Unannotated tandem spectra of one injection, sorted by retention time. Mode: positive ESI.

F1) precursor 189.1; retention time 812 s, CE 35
157.1 <3>
171.1 <100>

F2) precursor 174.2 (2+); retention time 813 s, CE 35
55.1 <2>
144.1 <15>
165.1 <100>
229.4 <2>
257.2 <10>
274.5 <3>
275.3 <12>

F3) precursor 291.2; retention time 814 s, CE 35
114.3 <10>
115.2 <100>
116.1 <7>
273.1 <3>

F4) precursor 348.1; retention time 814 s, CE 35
123.1 <16>
151.0 <22>
169.0 <100>
180.1 <10>
186.0 <8>
229.2 <23>
230.3 <5>
257.2 <18>
287.2 <48>
288.2 <10>

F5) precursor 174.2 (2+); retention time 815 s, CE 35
73.2 <2>
144.1 <14>
165.1 <100>
257.1 <9>
274.5 <2>
275.3 <12>

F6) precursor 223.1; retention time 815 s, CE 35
177.1 <38>
205.1 <100>
207.0 <20>

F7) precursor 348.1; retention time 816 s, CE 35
123.1 <18>
151.1 <25>
169.1 <100>
170.1 <5>
180.1 <11>
186.1 <8>
229.3 <7>
257.2 <4>
287.3 <14>
330.8 <6>

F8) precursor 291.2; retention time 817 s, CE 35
115.1 <100>
273.1 <4>

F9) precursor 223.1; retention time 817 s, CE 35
177.1 <37>
205.1 <100>
207.0 <25>
207.9 <3>
209.1 <2>

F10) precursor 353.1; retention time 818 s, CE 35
123.1 <15>
205.1 <29>
223.1 <100>
253.1 <8>
311.5 <2>
335.3 <39>

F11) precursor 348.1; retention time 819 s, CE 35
123.1 <17>
151.0 <24>
169.0 <100>
170.0 <6>
180.1 <11>
186.0 <9>
229.3 <3>
235.1 <3>
287.2 <4>
330.9 <5>

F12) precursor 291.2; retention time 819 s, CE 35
115.1 <100>
273.1 <6>

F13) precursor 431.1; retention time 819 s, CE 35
137.2 <12>
165.1 <25>
183.1 <100>
225.2 <13>
269.1 <10>
351.2 <9>
369.1 <9>
385.1 <29>
395.1 <24>
413.2 <47>

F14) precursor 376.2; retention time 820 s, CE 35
246.2 <45>
283.9 <14>
288.4 <14>
308.0 <34>
312.7 <20>
316.2 <100>
317.0 <19>
331.1 <17>
334.9 <23>
358.1 <26>

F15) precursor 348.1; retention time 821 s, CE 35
123.0 <15>
151.1 <22>
169.1 <100>
170.1 <4>
180.2 <11>
186.1 <10>
229.2 <3>
287.2 <6>
330.2 <5>
330.9 <6>

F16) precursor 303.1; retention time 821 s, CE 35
122.1 <4>
123.1 <100>
181.1 <12>
285.0 <7>
287.0 <4>

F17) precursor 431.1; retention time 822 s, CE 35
137.2 <7>
165.1 <26>
183.2 <100>
225.1 <14>
269.2 <9>
345.1 <9>
351.3 <8>
385.2 <19>
395.2 <22>
413.1 <44>

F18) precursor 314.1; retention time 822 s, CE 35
135.1 <42>
272.8 <4>
295.2 <3>
296.0 <17>
296.8 <100>

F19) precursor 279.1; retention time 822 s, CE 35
117.1 <14>
149.1 <29>
167.1 <18>
204.8 <66>
207.0 <16>
233.2 <13>
235.2 <18>
237.9 <100>
255.6 <13>
261.0 <91>

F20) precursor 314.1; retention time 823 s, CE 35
135.0 <54>
273.0 <3>
295.4 <6>
296.3 <29>
296.9 <100>

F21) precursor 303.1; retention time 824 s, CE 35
122.1 <4>
123.0 <100>
181.1 <13>
285.0 <5>
287.0 <5>

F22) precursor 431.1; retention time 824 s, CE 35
137.1 <9>
165.0 <23>
183.0 <100>
225.2 <9>
269.2 <14>
345.2 <7>
369.3 <8>
385.1 <21>
395.2 <21>
413.1 <45>

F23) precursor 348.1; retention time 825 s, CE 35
123.0 <14>
151.1 <24>
169.1 <100>
180.1 <13>
186.1 <10>
231.1 <11>
257.3 <5>
287.2 <39>
288.3 <17>
330.2 <10>

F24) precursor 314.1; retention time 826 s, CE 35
135.0 <47>
272.9 <2>
295.1 <5>
296.0 <15>
296.8 <100>

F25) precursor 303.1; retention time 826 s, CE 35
122.1 <4>
123.1 <100>
181.1 <12>
285.0 <2>
287.1 <2>

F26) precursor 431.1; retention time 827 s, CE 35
137.1 <9>
165.1 <25>
183.1 <100>
225.2 <9>
269.1 <40>
345.2 <9>
369.1 <9>
385.2 <13>
395.2 <18>
413.1 <47>

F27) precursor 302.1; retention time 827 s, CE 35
122.1 <100>
181.2 <14>
241.3 <6>
258.1 <4>
260.9 <5>
284.0 <6>

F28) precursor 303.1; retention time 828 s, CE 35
122.1 <28>
123.0 <100>
124.1 <3>
181.1 <17>
287.1 <2>

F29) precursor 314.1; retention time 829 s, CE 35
135.0 <37>
269.2 <3>
272.8 <8>
286.1 <3>
296.1 <23>
296.9 <100>

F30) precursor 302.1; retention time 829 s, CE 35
122.0 <100>
170.2 <2>
181.1 <14>
241.3 <3>
258.1 <3>
260.9 <7>
278.6 <2>
284.1 <4>

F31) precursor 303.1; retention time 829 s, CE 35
122.2 <5>
123.1 <100>
124.0 <60>
181.3 <7>
182.2 <13>
205.2 <6>
262.9 <13>
286.0 <9>
287.1 <5>
288.0 <8>

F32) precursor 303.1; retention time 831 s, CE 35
105.1 <2>
122.1 <27>
123.1 <100>
124.1 <3>
171.1 <3>
181.1 <16>
260.8 <3>
261.9 <2>
285.1 <4>
287.0 <3>

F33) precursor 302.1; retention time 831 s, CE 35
122.0 <100>
136.1 <2>
170.2 <5>
181.0 <14>
204.2 <9>
258.2 <3>
260.8 <17>
278.6 <5>
284.0 <6>
293.1 <2>

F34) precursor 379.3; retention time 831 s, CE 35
262.4 <5>
263.2 <40>
290.5 <2>
291.3 <14>
318.5 <16>
319.2 <100>
320.3 <2>

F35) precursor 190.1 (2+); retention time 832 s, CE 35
59.0 <30>
60.2 <29>
107.1 <100>
129.1 <31>
172.0 <40>
181.1 <48>
213.2 <64>
235.2 <40>
305.3 <69>
319.3 <40>

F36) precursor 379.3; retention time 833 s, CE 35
262.2 <15>
263.1 <48>
264.2 <7>
290.4 <6>
291.3 <15>
292.3 <2>
317.2 <3>
318.4 <43>
319.3 <100>
320.2 <18>

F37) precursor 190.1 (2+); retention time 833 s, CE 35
59.1 <30>
107.1 <100>
129.2 <27>
181.1 <37>
212.5 <27>
213.2 <53>
235.2 <29>
305.2 <58>
319.3 <39>
320.2 <25>

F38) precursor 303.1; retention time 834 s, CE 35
123.0 <100>
136.1 <5>
137.1 <5>
171.2 <27>
181.1 <15>
204.1 <21>
205.2 <9>
261.9 <7>
285.0 <13>
287.0 <15>

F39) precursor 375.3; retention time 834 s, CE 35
260.3 <41>
288.3 <13>
316.2 <100>

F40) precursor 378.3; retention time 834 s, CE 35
261.2 <9>
262.2 <48>
263.3 <18>
289.4 <3>
290.3 <16>
291.2 <5>
317.5 <32>
318.3 <100>
319.3 <38>

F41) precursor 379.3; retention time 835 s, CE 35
262.3 <15>
263.2 <43>
264.2 <6>
290.5 <7>
291.3 <13>
292.4 <2>
317.5 <3>
318.4 <38>
319.3 <100>
320.3 <15>

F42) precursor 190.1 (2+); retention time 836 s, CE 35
59.1 <25>
60.1 <28>
107.1 <100>
129.2 <30>
181.2 <33>
213.3 <55>
235.2 <39>
305.3 <65>
319.2 <39>
320.3 <25>

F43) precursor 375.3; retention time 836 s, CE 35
260.2 <40>
288.3 <16>
316.3 <100>

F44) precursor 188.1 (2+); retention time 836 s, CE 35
59.0 <26>
107.0 <100>
126.1 <38>
210.2 <77>
217.2 <22>
232.2 <45>
302.2 <74>
303.3 <23>
316.2 <32>
317.2 <37>

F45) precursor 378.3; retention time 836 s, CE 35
261.3 <14>
262.2 <38>
263.2 <13>
289.3 <3>
290.3 <14>
291.3 <5>
317.3 <30>
318.3 <100>
319.2 <28>

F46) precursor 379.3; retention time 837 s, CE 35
262.2 <12>
263.2 <44>
264.2 <6>
290.4 <5>
291.3 <13>
292.2 <3>
318.2 <33>
319.3 <100>
320.2 <16>

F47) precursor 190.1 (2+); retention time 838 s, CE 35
59.1 <25>
60.0 <25>
107.1 <100>
129.2 <26>
212.3 <22>
213.2 <60>
235.2 <39>
305.2 <61>
319.3 <43>
320.2 <27>

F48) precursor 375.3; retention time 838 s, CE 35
260.2 <41>
288.3 <15>
316.3 <100>

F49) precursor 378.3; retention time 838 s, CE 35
261.3 <13>
262.2 <43>
263.2 <13>
289.3 <5>
290.3 <17>
291.4 <5>
317.4 <42>
318.3 <100>
319.2 <35>

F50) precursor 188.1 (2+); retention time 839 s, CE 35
58.1 <24>
59.1 <28>
107.0 <100>
126.1 <32>
210.2 <69>
232.2 <42>
302.2 <67>
303.3 <17>
316.3 <37>
317.2 <29>

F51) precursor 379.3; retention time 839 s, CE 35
262.3 <15>
263.2 <37>
264.2 <5>
290.4 <5>
291.3 <12>
292.3 <2>
318.2 <32>
319.2 <100>
320.3 <17>

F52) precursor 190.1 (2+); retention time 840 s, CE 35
59.1 <28>
60.1 <27>
107.1 <100>
129.1 <25>
212.3 <22>
213.2 <53>
235.2 <36>
305.3 <53>
319.3 <31>
320.3 <20>

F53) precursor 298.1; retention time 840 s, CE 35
101.1 <8>
119.0 <53>
279.3 <3>
280.7 <100>
282.1 <3>

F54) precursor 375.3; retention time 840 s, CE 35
260.2 <41>
288.3 <15>
316.2 <100>
333.9 <2>

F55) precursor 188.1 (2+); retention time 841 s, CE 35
58.0 <21>
59.1 <24>
107.1 <100>
126.1 <30>
210.2 <73>
217.3 <21>
232.2 <39>
302.2 <64>
316.2 <29>
317.2 <32>

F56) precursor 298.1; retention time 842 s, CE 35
101.1 <8>
119.0 <56>
279.4 <7>
280.7 <100>

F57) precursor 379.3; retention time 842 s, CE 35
262.4 <8>
263.2 <35>
290.4 <3>
291.3 <12>
318.2 <15>
319.2 <100>
320.3 <2>

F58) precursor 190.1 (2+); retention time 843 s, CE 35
59.1 <27>
60.1 <35>
107.0 <98>
160.0 <46>
172.1 <30>
181.1 <100>
213.3 <70>
235.2 <37>
305.2 <53>
319.3 <38>

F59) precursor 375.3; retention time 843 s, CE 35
260.2 <41>
288.2 <13>
316.2 <100>
333.9 <11>

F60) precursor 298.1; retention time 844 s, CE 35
101.1 <8>
119.0 <61>
279.3 <4>
280.0 <10>
280.8 <100>

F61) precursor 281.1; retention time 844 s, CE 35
101.1 <14>
119.0 <73>
235.1 <6>
240.0 <13>
249.2 <14>
263.0 <31>
265.1 <100>
266.1 <8>
272.2 <5>
281.2 <6>

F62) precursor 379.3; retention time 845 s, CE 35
262.4 <9>
263.2 <38>
290.5 <3>
291.4 <14>
318.3 <22>
319.2 <100>
320.3 <2>

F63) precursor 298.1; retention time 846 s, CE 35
101.1 <9>
119.0 <64>
279.2 <3>
279.9 <8>
280.7 <100>

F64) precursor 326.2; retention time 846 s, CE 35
147.0 <14>
196.2 <54>
197.2 <17>
238.4 <7>
266.3 <100>
267.2 <31>
290.9 <11>
305.9 <6>
308.4 <11>
309.1 <6>

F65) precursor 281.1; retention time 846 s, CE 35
101.1 <34>
119.0 <100>
235.2 <11>
236.2 <8>
240.1 <14>
249.2 <11>
263.1 <45>
265.1 <97>
266.2 <6>
272.0 <8>

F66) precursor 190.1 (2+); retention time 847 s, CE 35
59.0 <27>
60.0 <24>
107.1 <100>
129.1 <27>
213.2 <61>
219.3 <21>
235.2 <36>
305.3 <58>
319.3 <37>
320.2 <24>

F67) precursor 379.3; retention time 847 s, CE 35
262.1 <7>
263.3 <42>
290.4 <3>
291.3 <15>
318.3 <20>
319.2 <100>
320.3 <2>

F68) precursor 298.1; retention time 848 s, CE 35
101.1 <9>
118.9 <69>
279.3 <5>
280.1 <23>
280.8 <100>

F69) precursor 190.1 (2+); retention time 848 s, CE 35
59.1 <26>
60.1 <25>
107.1 <100>
129.2 <29>
213.2 <66>
235.2 <38>
304.2 <20>
305.2 <57>
319.2 <33>
320.2 <28>

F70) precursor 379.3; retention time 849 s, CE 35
262.2 <8>
263.3 <47>
290.4 <3>
291.3 <16>
318.5 <33>
319.2 <100>
320.3 <2>

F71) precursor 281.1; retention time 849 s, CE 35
101.1 <12>
118.9 <55>
239.2 <7>
240.0 <14>
245.1 <8>
249.1 <13>
263.0 <45>
265.1 <100>
266.2 <9>
272.2 <9>

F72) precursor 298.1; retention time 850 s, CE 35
101.1 <9>
119.0 <62>
280.0 <24>
280.8 <100>

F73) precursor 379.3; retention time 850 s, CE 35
262.1 <7>
263.3 <40>
290.5 <3>
291.3 <12>
318.2 <16>
319.2 <100>
320.3 <2>

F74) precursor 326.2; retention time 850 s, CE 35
196.2 <69>
197.2 <21>
238.4 <7>
239.3 <2>
266.3 <100>
267.3 <31>

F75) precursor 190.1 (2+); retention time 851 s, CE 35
59.0 <22>
60.1 <25>
107.1 <100>
129.1 <22>
172.0 <21>
213.3 <57>
235.2 <35>
305.2 <48>
319.3 <29>
320.3 <22>

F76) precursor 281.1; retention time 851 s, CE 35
101.1 <9>
119.0 <14>
237.1 <5>
245.2 <11>
249.2 <11>
263.0 <46>
265.1 <100>
266.1 <15>
272.0 <9>
281.0 <6>

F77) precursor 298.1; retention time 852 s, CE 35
101.1 <8>
119.0 <54>
279.4 <8>
280.7 <100>
282.1 <3>

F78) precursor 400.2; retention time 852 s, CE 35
197.1 <22>
215.1 <6>
231.0 <47>
268.2 <6>
300.4 <6>
301.1 <28>
319.1 <32>
336.2 <9>
336.9 <100>
354.9 <21>

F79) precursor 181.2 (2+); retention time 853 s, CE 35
151.1 <12>
172.1 <100>
172.7 <8>
243.4 <2>
270.7 <4>
271.3 <9>
289.3 <10>

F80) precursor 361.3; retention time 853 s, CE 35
115.1 <22>
183.2 <9>
211.1 <13>
213.2 <6>
215.1 <7>
229.3 <6>
243.2 <93>
271.2 <54>
283.2 <9>
301.2 <100>

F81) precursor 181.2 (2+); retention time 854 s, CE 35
140.0 <3>
151.0 <14>
171.6 <38>
172.3 <100>
243.2 <3>
270.3 <4>
271.2 <16>
272.3 <3>
288.3 <4>
289.3 <12>

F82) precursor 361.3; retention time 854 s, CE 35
115.1 <17>
183.1 <8>
211.1 <10>
213.3 <5>
215.2 <6>
229.3 <5>
243.3 <91>
271.2 <57>
283.3 <9>
301.2 <100>

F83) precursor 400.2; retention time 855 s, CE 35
197.1 <19>
213.1 <6>
215.2 <7>
231.1 <45>
300.9 <24>
319.0 <40>
336.9 <100>
354.8 <19>
364.3 <3>
382.1 <4>

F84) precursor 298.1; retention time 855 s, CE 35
101.1 <6>
118.5 <9>
119.2 <33>
218.3 <2>
253.1 <2>
257.0 <4>
275.0 <2>
279.7 <15>
280.7 <100>
282.0 <10>

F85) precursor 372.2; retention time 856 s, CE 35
210.1 <3>
231.1 <8>
259.1 <3>
300.9 <4>
319.0 <12>
336.4 <14>
337.0 <100>
354.3 <17>
354.9 <79>
356.1 <5>

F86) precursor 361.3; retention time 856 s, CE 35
115.1 <20>
242.5 <14>
243.3 <100>
244.3 <17>
271.1 <58>
272.2 <10>
283.3 <12>
300.2 <12>
301.2 <80>
302.3 <11>

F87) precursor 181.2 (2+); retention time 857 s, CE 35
151.1 <10>
172.2 <100>
271.2 <12>
289.3 <10>

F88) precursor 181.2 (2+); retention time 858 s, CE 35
151.2 <9>
172.3 <100>
243.4 <3>
271.1 <13>
289.3 <11>

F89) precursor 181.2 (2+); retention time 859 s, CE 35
55.1 <3>
151.0 <13>
171.1 <10>
172.1 <100>
172.8 <17>
243.3 <3>
270.4 <4>
271.2 <15>
288.3 <3>
289.3 <13>

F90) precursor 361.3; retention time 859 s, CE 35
115.2 <19>
183.2 <6>
211.1 <9>
215.3 <4>
229.2 <5>
243.3 <100>
271.1 <53>
273.3 <3>
283.3 <10>
301.2 <75>

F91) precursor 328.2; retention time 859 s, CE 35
149.1 <23>
211.3 <11>
212.2 <24>
213.2 <9>
240.3 <9>
267.2 <37>
268.3 <100>
269.3 <29>
309.7 <4>
310.8 <52>

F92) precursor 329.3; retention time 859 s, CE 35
213.3 <27>
241.3 <8>
269.2 <100>
270.2 <2>
311.9 <2>

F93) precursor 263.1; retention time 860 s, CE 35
115.1 <22>
149.2 <52>
199.1 <14>
200.1 <8>
217.1 <7>
222.1 <22>
232.1 <100>
233.1 <86>
245.0 <68>
263.1 <29>

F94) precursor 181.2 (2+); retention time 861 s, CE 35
150.5 <4>
151.3 <10>
172.0 <100>
172.8 <16>
243.3 <3>
270.3 <3>
271.2 <12>
288.3 <3>
289.2 <10>

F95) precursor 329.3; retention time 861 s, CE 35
213.2 <31>
241.3 <8>
269.3 <100>

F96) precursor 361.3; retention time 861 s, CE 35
115.2 <20>
183.2 <8>
187.2 <3>
211.1 <10>
213.3 <4>
215.3 <5>
243.2 <100>
271.2 <54>
283.3 <8>
301.2 <92>

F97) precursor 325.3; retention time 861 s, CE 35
195.2 <2>
210.2 <30>
238.3 <9>
266.2 <100>

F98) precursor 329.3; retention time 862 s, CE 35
212.3 <10>
213.2 <32>
214.2 <4>
240.3 <2>
241.3 <9>
267.6 <3>
268.4 <28>
269.3 <100>
270.3 <13>
310.8 <4>

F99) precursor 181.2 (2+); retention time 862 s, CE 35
151.1 <10>
172.2 <100>
270.4 <2>
271.2 <11>
289.3 <9>

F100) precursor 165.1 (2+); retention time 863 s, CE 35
59.1 <42>
60.1 <63>
61.1 <23>
226.3 <17>
227.2 <70>
254.2 <22>
255.3 <100>
256.3 <11>
269.3 <39>
270.2 <17>

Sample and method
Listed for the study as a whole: Physcomitrium patens, blank sample
MS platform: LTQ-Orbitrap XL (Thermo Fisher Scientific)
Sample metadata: strain: Gransden; tissue: gametophore; organism: Physcomitrium patens
Project: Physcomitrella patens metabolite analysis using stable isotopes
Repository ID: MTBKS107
